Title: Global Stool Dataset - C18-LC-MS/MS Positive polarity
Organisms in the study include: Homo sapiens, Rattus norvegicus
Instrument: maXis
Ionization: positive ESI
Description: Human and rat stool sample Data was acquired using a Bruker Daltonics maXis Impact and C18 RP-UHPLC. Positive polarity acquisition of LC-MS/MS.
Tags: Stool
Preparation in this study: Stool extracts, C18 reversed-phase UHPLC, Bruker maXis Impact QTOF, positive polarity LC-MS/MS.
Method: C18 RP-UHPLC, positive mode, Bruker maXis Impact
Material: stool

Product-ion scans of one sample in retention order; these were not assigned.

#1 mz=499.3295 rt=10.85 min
mass, int
105.070, 178
128.107, 245
133.102, 117
135.080, 134
137.046, 999
138.050, 124
147.117, 128
173.131, 148
356.334, 153
499.331, 349

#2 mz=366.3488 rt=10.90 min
mass, int
131.002, 64
173.129, 78
189.124, 64
198.127, 67
282.317, 89
296.332, 999
297.337, 224
327.228, 99
364.329, 141
366.348, 998

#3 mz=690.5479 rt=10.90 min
mass, int
335.257, 82
353.268, 67
361.271, 85
362.278, 43
377.269, 102
378.268, 50
672.534, 49
673.539, 43
688.540, 31
690.547, 999

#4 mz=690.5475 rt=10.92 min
mass, int
333.254, 15
335.256, 42
349.231, 24
353.266, 27
361.272, 56
362.279, 17
377.264, 70
378.266, 26
672.533, 43
690.547, 999

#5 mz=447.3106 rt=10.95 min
mass, int
109.080, 123
109.102, 160
138.101, 141
159.115, 132
166.093, 140
203.143, 139
279.233, 113
335.163, 206
387.338, 127
447.308, 999

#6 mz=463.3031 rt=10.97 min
mass, int
109.100, 128
137.095, 137
147.120, 181
165.091, 705
166.097, 313
173.137, 131
301.217, 121
302.279, 117
403.284, 491
463.306, 999

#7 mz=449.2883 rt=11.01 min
mass, int
91.053, 107
151.076, 145
152.922, 140
173.136, 164
201.039, 145
301.212, 95
375.252, 136
408.230, 116
447.312, 164
449.287, 999

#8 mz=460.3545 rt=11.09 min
mass, int
175.086, 165
193.101, 182
209.091, 182
221.093, 999
222.096, 197
333.209, 229
350.303, 183
443.327, 834
444.334, 237
458.331, 179

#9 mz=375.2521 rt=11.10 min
mass, int
96.089, 92
107.088, 84
109.098, 116
124.996, 88
149.132, 131
167.991, 88
191.081, 85
303.169, 94
373.284, 86
375.252, 999

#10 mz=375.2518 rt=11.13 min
mass, int
62.903, 95
95.085, 103
121.100, 133
137.057, 115
170.996, 93
190.999, 92
197.161, 92
258.105, 86
329.142, 84
375.252, 999

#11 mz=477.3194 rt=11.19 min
mass, int
95.083, 50
115.040, 71
135.918, 40
144.081, 45
147.076, 56
165.093, 138
173.093, 41
197.067, 44
279.267, 67
477.319, 999

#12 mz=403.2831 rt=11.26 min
mass, int
96.038, 104
135.116, 154
137.133, 101
169.978, 99
243.209, 110
247.250, 92
277.996, 96
346.326, 105
401.268, 434
403.283, 999

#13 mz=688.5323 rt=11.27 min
mass, int
126.024, 48
227.049, 45
321.241, 57
375.253, 48
393.264, 75
670.520, 61
671.529, 42
685.540, 50
686.544, 46
688.532, 999

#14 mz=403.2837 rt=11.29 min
mass, int
101.063, 56
126.022, 53
182.997, 55
219.125, 58
262.103, 55
309.309, 51
326.090, 56
384.228, 51
401.267, 218
403.282, 999

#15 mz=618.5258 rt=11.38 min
mass, int
393.971, 38
413.978, 33
415.982, 26
455.995, 27
477.990, 62
540.007, 131
558.016, 59
600.516, 62
616.520, 28
618.526, 999

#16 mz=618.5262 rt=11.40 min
mass, int
393.972, 20
413.978, 17
415.967, 17
455.995, 19
477.988, 55
540.009, 105
558.021, 43
600.516, 70
601.519, 41
618.527, 999

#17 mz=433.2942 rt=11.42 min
mass, int
119.085, 45
151.044, 53
151.075, 74
181.005, 62
191.110, 52
334.311, 47
364.788, 48
373.272, 87
417.340, 63
433.294, 999

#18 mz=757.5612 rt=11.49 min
mass, int
125.021, 25
378.333, 27
379.282, 129
380.285, 33
401.267, 999
402.271, 276
403.274, 40

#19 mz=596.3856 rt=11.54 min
mass, int
113.058, 808
185.013, 417
301.254, 670
302.258, 445
333.175, 512
345.177, 559
373.183, 999
435.206, 570
470.268, 633
471.274, 410

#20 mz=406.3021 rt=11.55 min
mass, int
139.075, 672
147.117, 803
155.015, 590
165.017, 541
179.034, 557
183.031, 590
185.024, 557
252.124, 655
255.075, 551
406.303, 999

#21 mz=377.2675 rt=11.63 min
mass, int
98.978, 235
113.060, 281
121.102, 180
135.116, 222
171.117, 258
189.012, 186
295.142, 179
313.146, 179
375.251, 266
377.268, 999

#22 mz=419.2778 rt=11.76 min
mass, int
91.053, 139
93.068, 136
138.054, 194
149.130, 162
191.177, 155
295.145, 233
359.258, 186
417.277, 157
417.364, 139
419.278, 999

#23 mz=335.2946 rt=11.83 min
mass, int
131.000, 638
140.984, 532
145.103, 436
152.993, 461
170.994, 970
174.990, 739
182.996, 460
185.012, 999
189.004, 827
199.001, 530

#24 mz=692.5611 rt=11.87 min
mass, int
185.008, 31
225.039, 28
239.060, 28
337.166, 47
338.172, 29
403.281, 51
672.534, 59
674.543, 28
690.547, 739
692.562, 999

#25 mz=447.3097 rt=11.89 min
mass, int
108.075, 63
161.136, 69
165.092, 114
271.240, 73
358.317, 63
387.296, 78
388.288, 69
445.288, 75
445.348, 81
447.308, 999

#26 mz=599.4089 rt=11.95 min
mass, int
303.268, 390
321.279, 999
322.281, 280
335.189, 181
374.202, 182
375.198, 516
409.261, 234
437.219, 480
438.225, 271
439.219, 191

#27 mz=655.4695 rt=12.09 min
mass, int
168.101, 311
192.103, 999
208.133, 331
252.127, 539
301.144, 437
333.221, 271
377.267, 792
470.361, 505
498.412, 348
578.437, 280

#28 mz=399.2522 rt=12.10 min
mass, int
115.053, 90
121.102, 188
124.091, 114
135.118, 155
172.114, 102
177.079, 95
285.974, 99
358.307, 213
359.314, 139
399.251, 999

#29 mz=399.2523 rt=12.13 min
mass, int
95.086, 176
113.108, 121
121.067, 110
164.152, 130
208.167, 165
321.274, 147
334.249, 109
359.307, 121
397.305, 110
399.253, 999

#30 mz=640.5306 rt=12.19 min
mass, int
183.000, 19
189.032, 18
335.254, 18
359.251, 23
504.767, 21
637.297, 18
637.509, 32
638.514, 61
638.560, 23
640.531, 999

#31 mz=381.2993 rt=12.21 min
mass, int
95.051, 130
113.060, 190
119.089, 73
121.103, 108
123.117, 76
133.102, 130
135.116, 199
181.104, 78
263.238, 111
381.299, 999

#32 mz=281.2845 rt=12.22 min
mass, int
106.065, 38
134.097, 999
135.100, 39
149.025, 229
169.091, 41
170.096, 35
210.129, 103
211.135, 149
212.139, 34
224.141, 41

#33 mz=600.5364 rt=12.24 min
mass, int
299.132, 25
471.268, 17
472.265, 20
582.514, 21
583.543, 17
597.508, 25
597.566, 17
598.015, 17
598.522, 31
600.536, 999

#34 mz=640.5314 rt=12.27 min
mass, int
173.139, 20
231.769, 21
241.069, 21
335.256, 21
372.781, 19
578.488, 23
637.540, 19
637.890, 20
638.523, 51
640.531, 999

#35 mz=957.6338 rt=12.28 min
mass, int
456.348, 201
470.267, 186
480.348, 999
481.351, 430
540.369, 245
581.430, 202
595.351, 780
596.353, 390
605.431, 195
665.454, 187

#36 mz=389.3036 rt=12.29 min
mass, int
105.070, 134
109.101, 206
135.114, 139
167.037, 119
169.106, 124
205.198, 174
257.234, 132
354.314, 139
387.279, 131
389.304, 999

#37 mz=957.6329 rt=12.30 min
mass, int
180.101, 117
456.347, 194
470.266, 156
480.348, 999
481.351, 372
540.369, 191
581.433, 129
595.350, 712
596.353, 279
605.431, 147

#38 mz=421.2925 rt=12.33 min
mass, int
137.058, 353
138.065, 164
175.147, 139
177.091, 400
178.094, 331
313.206, 145
400.331, 165
401.338, 347
402.341, 151
421.291, 999

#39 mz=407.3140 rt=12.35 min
mass, int
109.101, 155
119.085, 168
133.100, 148
159.115, 290
161.132, 250
175.145, 146
199.146, 137
204.182, 146
347.290, 134
407.314, 999

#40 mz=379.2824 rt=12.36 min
mass, int
136.116, 94
137.059, 76
159.123, 76
174.987, 76
273.270, 79
278.284, 89
313.204, 93
331.213, 93
332.307, 110
379.281, 999

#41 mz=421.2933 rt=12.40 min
mass, int
147.122, 120
163.120, 107
171.138, 118
174.990, 153
250.108, 114
295.197, 114
300.168, 115
331.224, 133
361.268, 139
421.292, 999

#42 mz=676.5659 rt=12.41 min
mass, int
166.088, 16
293.201, 19
321.240, 32
351.285, 303
352.290, 22
379.282, 40
407.312, 21
656.540, 35
674.550, 321
676.566, 999

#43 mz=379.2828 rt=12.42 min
mass, int
119.085, 130
121.108, 90
136.078, 87
143.004, 90
157.058, 87
175.053, 102
185.010, 154
305.300, 90
339.163, 79
379.281, 999

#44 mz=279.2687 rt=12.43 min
mass, int
97.875, 81
107.087, 88
134.103, 122
149.023, 999
207.885, 86
234.130, 157
235.140, 117
249.151, 158
262.157, 122
279.269, 182

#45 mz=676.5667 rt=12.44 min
mass, int
180.101, 42
321.238, 97
322.247, 45
351.289, 69
379.278, 133
382.306, 39
385.210, 36
556.508, 47
674.551, 377
676.565, 999

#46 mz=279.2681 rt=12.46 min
mass, int
93.069, 98
134.096, 165
149.023, 999
150.024, 152
203.175, 97
213.883, 89
233.880, 90
234.126, 216
259.000, 93
279.270, 208

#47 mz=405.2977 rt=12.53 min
mass, int
121.100, 90
138.039, 90
161.131, 67
187.149, 65
339.211, 69
342.315, 121
343.320, 79
360.326, 175
403.282, 117
405.297, 999

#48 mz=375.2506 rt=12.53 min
mass, int
120.082, 111
142.081, 100
151.117, 97
167.180, 95
173.154, 97
278.138, 116
318.283, 97
336.184, 139
360.332, 101
375.250, 999

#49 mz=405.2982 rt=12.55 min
mass, int
120.081, 69
123.118, 35
136.113, 37
170.977, 26
323.286, 32
342.316, 49
360.324, 186
361.330, 58
403.282, 61
405.297, 999

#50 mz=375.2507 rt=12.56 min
mass, int
93.070, 113
109.122, 113
149.128, 142
152.073, 244
153.098, 136
227.183, 116
261.200, 121
336.182, 128
337.194, 187
375.247, 999

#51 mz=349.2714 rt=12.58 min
mass, int
123.081, 109
125.004, 110
139.041, 141
146.079, 109
161.137, 114
177.158, 112
179.139, 122
184.077, 114
347.289, 120
349.270, 999

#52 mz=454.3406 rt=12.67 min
mass, int
123.120, 141
168.099, 155
258.067, 132
259.241, 155
298.188, 121
305.280, 210
413.503, 135
425.672, 121
452.176, 126
454.339, 999

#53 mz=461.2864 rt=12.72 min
mass, int
95.085, 133
165.090, 999
166.098, 229
314.280, 111
347.144, 120
356.333, 237
401.270, 166
403.207, 161
459.352, 113
461.288, 413

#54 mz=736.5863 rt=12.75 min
mass, int
102.057, 645
187.143, 140
241.195, 134
357.279, 187
561.293, 131
660.536, 127
673.532, 232
733.554, 587
734.566, 221
736.587, 999

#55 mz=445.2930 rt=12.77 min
mass, int
165.093, 123
187.110, 71
288.272, 90
302.277, 119
303.266, 81
385.271, 88
443.289, 118
443.337, 83
443.351, 82
445.291, 999

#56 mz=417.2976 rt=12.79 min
mass, int
116.050, 71
151.076, 262
152.077, 95
159.115, 72
161.133, 119
185.008, 98
191.104, 109
273.086, 73
275.073, 71
417.297, 999

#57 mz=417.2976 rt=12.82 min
mass, int
111.041, 47
116.054, 73
147.116, 62
151.075, 219
152.079, 71
180.099, 66
191.109, 89
192.146, 46
380.980, 46
417.297, 999

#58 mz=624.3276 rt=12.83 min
mass, int
393.969, 47
477.987, 76
540.007, 145
558.018, 54
563.300, 188
564.306, 64
622.029, 999
622.316, 52
622.553, 41
624.326, 144

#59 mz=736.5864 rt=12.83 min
mass, int
102.055, 574
103.061, 110
175.144, 99
357.279, 174
659.538, 119
660.547, 109
677.566, 160
718.538, 144
733.612, 103
736.585, 999

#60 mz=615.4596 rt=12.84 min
mass, int
305.192, 106
337.233, 145
370.345, 120
469.415, 107
532.320, 115
612.526, 188
613.444, 231
613.538, 232
613.621, 94
615.459, 999

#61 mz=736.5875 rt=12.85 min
mass, int
102.055, 280
135.114, 143
147.117, 203
289.212, 160
302.287, 152
340.296, 188
659.532, 258
660.548, 162
718.541, 151
736.582, 999

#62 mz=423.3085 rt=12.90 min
mass, int
109.101, 146
125.122, 111
135.112, 135
147.112, 123
163.148, 138
173.132, 119
187.146, 128
321.186, 111
407.368, 143
423.308, 999

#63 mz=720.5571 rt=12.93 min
mass, int
280.263, 54
321.240, 73
334.271, 66
338.306, 53
405.297, 42
423.313, 76
559.512, 49
678.536, 44
718.600, 42
720.554, 999

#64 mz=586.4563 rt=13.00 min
mass, int
119.085, 255
159.114, 278
299.139, 226
314.285, 328
328.300, 560
356.328, 444
427.367, 999
428.372, 455
441.382, 351
442.384, 207

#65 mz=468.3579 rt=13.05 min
mass, int
95.085, 110
145.108, 73
164.098, 57
186.065, 246
187.069, 59
260.102, 59
305.280, 175
415.016, 63
466.464, 60
468.357, 999

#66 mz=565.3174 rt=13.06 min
mass, int
437.269, 113
438.273, 50
463.251, 56
464.255, 41
537.322, 303
538.322, 128
539.328, 57
549.285, 43
550.294, 59
565.318, 999

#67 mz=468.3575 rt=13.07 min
mass, int
88.883, 106
121.103, 89
162.031, 92
172.116, 174
186.066, 255
212.036, 89
305.281, 130
336.100, 90
428.388, 115
468.358, 999

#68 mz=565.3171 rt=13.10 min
mass, int
165.092, 63
435.256, 48
536.276, 58
537.323, 344
537.372, 59
538.325, 171
549.280, 64
550.291, 72
551.301, 49
565.317, 999

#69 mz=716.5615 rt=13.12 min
mass, int
435.273, 22
484.354, 12
656.540, 308
657.543, 122
657.623, 11
658.550, 43
659.547, 17
713.598, 28
714.596, 56
716.561, 999

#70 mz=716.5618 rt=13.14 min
mass, int
354.309, 12
435.271, 56
436.278, 11
656.540, 290
657.543, 137
658.548, 40
713.595, 95
714.483, 12
714.601, 75
716.561, 999

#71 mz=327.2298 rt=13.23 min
mass, int
75.992, 99
109.100, 160
148.086, 116
157.021, 104
163.150, 98
186.178, 98
257.267, 126
285.275, 129
325.208, 105
327.227, 999

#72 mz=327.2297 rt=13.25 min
mass, int
124.084, 108
148.059, 92
213.114, 96
245.874, 104
252.196, 88
256.261, 196
284.290, 86
285.280, 141
311.072, 106
327.231, 999

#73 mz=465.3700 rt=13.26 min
mass, int
140.070, 144
149.132, 199
156.083, 110
177.010, 160
217.040, 144
344.346, 102
355.260, 104
403.280, 138
463.310, 137
465.371, 999

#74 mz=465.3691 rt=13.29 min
mass, int
116.067, 154
124.071, 154
149.129, 158
158.994, 256
173.131, 240
185.009, 244
325.246, 156
359.211, 184
463.300, 362
465.368, 999

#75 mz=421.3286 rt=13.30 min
mass, int
131.001, 184
155.032, 181
159.115, 181
170.994, 330
173.015, 301
181.055, 227
189.005, 233
195.066, 221
305.247, 364
421.327, 999

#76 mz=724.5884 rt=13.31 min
mass, int
342.314, 115
402.338, 122
604.542, 81
664.565, 168
665.561, 118
703.547, 230
704.549, 145
721.559, 186
722.572, 83
724.587, 999

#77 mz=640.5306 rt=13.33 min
mass, int
336.299, 20
580.508, 733
581.511, 303
582.515, 78
598.522, 23
637.543, 32
638.465, 17
638.546, 49
640.531, 999

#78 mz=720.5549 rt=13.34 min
mass, int
386.303, 51
600.512, 78
622.549, 49
664.570, 52
702.546, 999
703.546, 724
704.550, 213
705.556, 64
718.614, 58
720.555, 296

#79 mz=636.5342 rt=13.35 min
mass, int
336.302, 171
382.306, 47
537.406, 37
578.526, 34
580.509, 381
588.510, 30
618.522, 111
619.525, 47
634.518, 46
636.535, 999

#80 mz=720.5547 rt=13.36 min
mass, int
386.303, 78
600.514, 141
622.556, 84
660.540, 148
664.556, 106
702.544, 999
703.549, 439
704.552, 124
717.518, 72
720.559, 333

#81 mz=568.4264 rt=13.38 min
mass, int
121.102, 543
143.084, 683
145.101, 999
147.117, 791
157.101, 818
171.118, 621
173.131, 640
185.132, 662
187.146, 552
209.130, 651

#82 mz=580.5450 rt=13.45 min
mass, int
95.085, 37
117.961, 35
180.120, 33
189.165, 43
535.502, 35
560.533, 33
562.529, 45
577.528, 48
578.549, 56
580.544, 999

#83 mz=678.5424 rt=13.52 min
mass, int
117.093, 87
380.316, 76
404.330, 82
517.415, 93
518.416, 108
521.485, 71
538.509, 99
676.519, 100
676.578, 126
678.546, 999

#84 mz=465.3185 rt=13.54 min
mass, int
93.092, 230
156.073, 195
173.015, 198
177.163, 353
214.992, 203
235.112, 211
405.302, 478
463.316, 280
463.392, 224
465.318, 999

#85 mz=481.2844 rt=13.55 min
mass, int
122.046, 125
138.061, 113
149.074, 131
255.058, 120
296.183, 124
324.265, 131
347.284, 118
359.171, 150
447.324, 118
481.281, 999

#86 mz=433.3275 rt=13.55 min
mass, int
130.066, 196
137.100, 152
149.027, 183
162.110, 138
386.332, 154
414.339, 216
431.176, 210
431.295, 163
431.402, 170
433.329, 999

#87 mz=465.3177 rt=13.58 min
mass, int
117.074, 500
121.095, 698
123.116, 814
127.080, 513
139.077, 999
203.019, 622
322.981, 547
342.199, 739
406.392, 595
421.255, 581

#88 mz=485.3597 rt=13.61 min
mass, int
135.116, 129
151.074, 175
162.094, 78
181.041, 81
204.106, 136
236.058, 80
275.162, 75
314.288, 90
337.172, 101
485.362, 999

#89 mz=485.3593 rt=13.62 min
mass, int
150.066, 72
151.078, 63
174.131, 68
187.112, 68
206.115, 98
285.129, 65
285.160, 70
288.344, 65
380.747, 67
485.359, 999

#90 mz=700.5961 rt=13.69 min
mass, int
144.065, 111
299.063, 102
338.316, 999
339.317, 479
429.091, 125
638.486, 97
697.558, 671
698.496, 246
698.571, 350
700.597, 844

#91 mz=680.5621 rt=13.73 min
mass, int
364.340, 54
600.508, 54
602.526, 61
618.525, 107
620.544, 161
621.539, 80
660.534, 81
677.489, 56
678.545, 999
680.563, 436

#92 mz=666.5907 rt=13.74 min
mass, int
282.284, 39
362.315, 119
363.322, 41
364.331, 999
364.405, 44
365.334, 229
603.536, 36
663.550, 91
664.505, 85
664.566, 165

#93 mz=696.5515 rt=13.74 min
mass, int
131.084, 177
137.106, 122
321.238, 270
338.320, 219
636.042, 152
636.549, 154
693.507, 165
694.525, 176
694.622, 155
696.553, 999

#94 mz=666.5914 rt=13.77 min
mass, int
137.110, 34
282.283, 42
294.316, 87
362.315, 95
364.333, 999
365.335, 306
366.338, 75
603.524, 51
648.580, 43
664.566, 335

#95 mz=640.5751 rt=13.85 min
mass, int
122.031, 32
268.300, 38
293.197, 35
336.301, 112
338.317, 999
338.374, 42
339.318, 215
576.368, 36
582.525, 47
638.552, 144

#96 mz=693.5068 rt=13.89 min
mass, int
123.116, 26
131.084, 31
195.150, 30
321.238, 74
322.249, 31
355.267, 25
357.271, 42
395.255, 56
691.497, 51
693.506, 999

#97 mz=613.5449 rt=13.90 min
mass, int
147.117, 31
235.173, 25
314.284, 28
319.173, 23
338.321, 41
534.362, 25
553.478, 31
611.447, 33
611.523, 47
613.545, 999

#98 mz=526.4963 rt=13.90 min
mass, int
148.112, 91
184.892, 77
242.251, 81
245.206, 78
356.332, 91
508.484, 260
509.485, 102
510.495, 115
524.515, 87
526.499, 999

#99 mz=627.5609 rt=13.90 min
mass, int
280.120, 48
281.056, 50
343.317, 77
346.248, 60
349.283, 54
469.398, 45
623.358, 71
624.043, 52
625.385, 62
627.561, 999

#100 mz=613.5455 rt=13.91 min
mass, int
106.068, 16
108.083, 15
185.105, 17
258.227, 15
314.282, 36
338.320, 19
587.507, 16
610.964, 15
611.528, 26
613.545, 999
